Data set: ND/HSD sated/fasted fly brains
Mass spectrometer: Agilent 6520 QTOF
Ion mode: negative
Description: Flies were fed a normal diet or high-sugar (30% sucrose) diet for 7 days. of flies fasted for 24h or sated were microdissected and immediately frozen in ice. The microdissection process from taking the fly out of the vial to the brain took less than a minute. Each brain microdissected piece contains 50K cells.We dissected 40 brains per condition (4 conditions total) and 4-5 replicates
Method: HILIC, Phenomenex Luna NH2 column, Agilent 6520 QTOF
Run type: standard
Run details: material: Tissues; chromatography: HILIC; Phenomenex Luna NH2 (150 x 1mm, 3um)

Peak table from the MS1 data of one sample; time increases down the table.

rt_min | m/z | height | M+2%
28.98 | 268.152 | 6.0e2 | -
29.00 | 116.963 | 4.8e2 | -
29.02 | 199.170 | 6.3e2 | -
29.02 | 271.154 | 5.5e2 | -
29.02 | 413.871 | 5.1e2 | -
29.03 | 174.058 | 6.2e2 | -
29.05 | 171.139 | 8.7e2 | -
29.05 | 330.987 | 8.2e2 | -
29.05 | 550.766 | 7.9e2 | -
29.05 | 325.014 | 5.9e2 | -
29.05 | 138.935 | 5.7e2 | -
29.05 | 706.997 | 5.0e2 | -
29.07 | 211.927 | 5.6e2 | -
29.07 | 330.848 | 5.6e2 | -
29.08 | 827.985 | 4.9e2 | -
29.10 | 249.026 | 1.0e3 | -
29.10 | 215.348 | 8.5e2 | -
29.10 | 168.963 | 5.5e2 | -
29.10 | 117.002 | 4.8e2 | -
29.10 | 192.070 | 4.5e2 | -
29.12 | 256.237 | 5.9e2 | -
29.15 | 272.884 | 9.2e2 | -
29.15 | 270.936 | 7.3e2 | -
29.15 | 417.075 | 6.2e2 | -
29.15 | 432.835 | 4.8e2 | -
29.17 | 1031.982 | 6.6e2 | -
29.17 | 345.008 | 5.0e2 | -
29.17 | 155.061 | 4.8e2 | -
29.17 | 112.987 | 4.7e2 | -
29.18 | 150.937 | 1.1e3 | -
29.18 | 196.993 | 4.8e2 | -
29.18 | 261.057 | 4.5e2 | -
29.20 | 323.025 | 9.2e2 | -
29.20 | 289.913 | 5.1e2 | -
29.22 | 212.915 | 8.1e2 | -
29.22 | 594.775 | 7.8e2 | -
29.23 | 193.054 | 1.1e3 | -
29.23 | 969.008 | 5.3e2 | -
29.23 | 491.801 | 5.2e2 | -
29.23 | 318.888 | 5.1e2 | -
29.23 | 383.117 | 4.9e2 | -
29.25 | 612.779 | 4.7e2 | -
29.28 | 249.028 | 8.4e2 | -
29.28 | 1003.920 | 4.6e2 | -
29.30 | 195.035 | 5.6e2 | -
29.32 | 372.867 | 8.2e2 | -
29.33 | 431.834 | 6.9e2 | -
29.35 | 518.846 | 6.4e2 | -
29.35 | 117.000 | 5.3e2 | -
29.40 | 552.812 | 7.2e2 | -
29.40 | 426.075 | 6.6e2 | -
29.40 | 275.107 | 5.5e2 | -
29.40 | 432.835 | 5.3e2 | -
29.40 | 605.997 | 4.6e2 | -
29.42 | 366.891 | 1.1e3 | -
29.42 | 205.160 | 5.0e2 | -
29.43 | 194.937 | 6.1e2 | -
29.43 | 290.909 | 4.8e2 | -
29.45 | 311.905 | 9.1e2 | -
29.47 | 323.022 | 8.1e2 | -
29.47 | 112.985 | 5.2e2 | -
29.47 | 351.102 | 4.9e2 | -
29.47 | 268.905 | 4.6e2 | -
29.50 | 257.922 | 5.0e2 | -
29.53 | 275.880 | 5.4e2 | -
29.55 | 330.990 | 8.1e2 | -
29.57 | 196.995 | 6.3e2 | -
29.58 | 227.202 | 5.8e2 | -
29.60 | 241.215 | 6.0e2 | -
29.62 | 257.925 | 6.3e2 | -
29.62 | 275.104 | 5.8e2 | -
29.62 | 794.011 | 4.7e2 | -
29.63 | 114.926 | 9.0e2 | -
29.63 | 457.831 | 8.5e2 | -
29.63 | 137.938 | 7.0e2 | -
29.63 | 605.998 | 6.2e2 | -
29.63 | 168.961 | 5.7e2 | -
29.63 | 330.849 | 5.5e2 | -
29.63 | 117.000 | 5.1e2 | -
29.65 | 253.023 | 1.1e3 | -
29.65 | 256.237 | 7.7e2 | -
29.65 | 139.007 | 7.4e2 | -
29.65 | 312.984 | 6.8e2 | -
29.65 | 195.037 | 6.5e2 | -
29.65 | 152.931 | 6.5e2 | -
29.65 | 155.061 | 6.2e2 | -
29.65 | 138.935 | 5.7e2 | -
29.65 | 215.348 | 5.2e2 | -
29.65 | 339.033 | 5.1e2 | -
29.65 | 578.816 | 4.9e2 | -
29.65 | 290.906 | 4.7e2 | -
29.65 | 175.163 | 4.5e2 | -
29.67 | 249.019 | 9.4e2 | -
29.67 | 196.903 | 9.3e2 | -
29.67 | 120.038 | 9.2e2 | -
29.67 | 270.937 | 8.0e2 | -
29.67 | 807.990 | 7.1e2 | -
29.67 | 325.018 | 7.1e2 | -
29.67 | 215.345 | 6.1e2 | -
29.67 | 227.199 | 6.1e2 | -
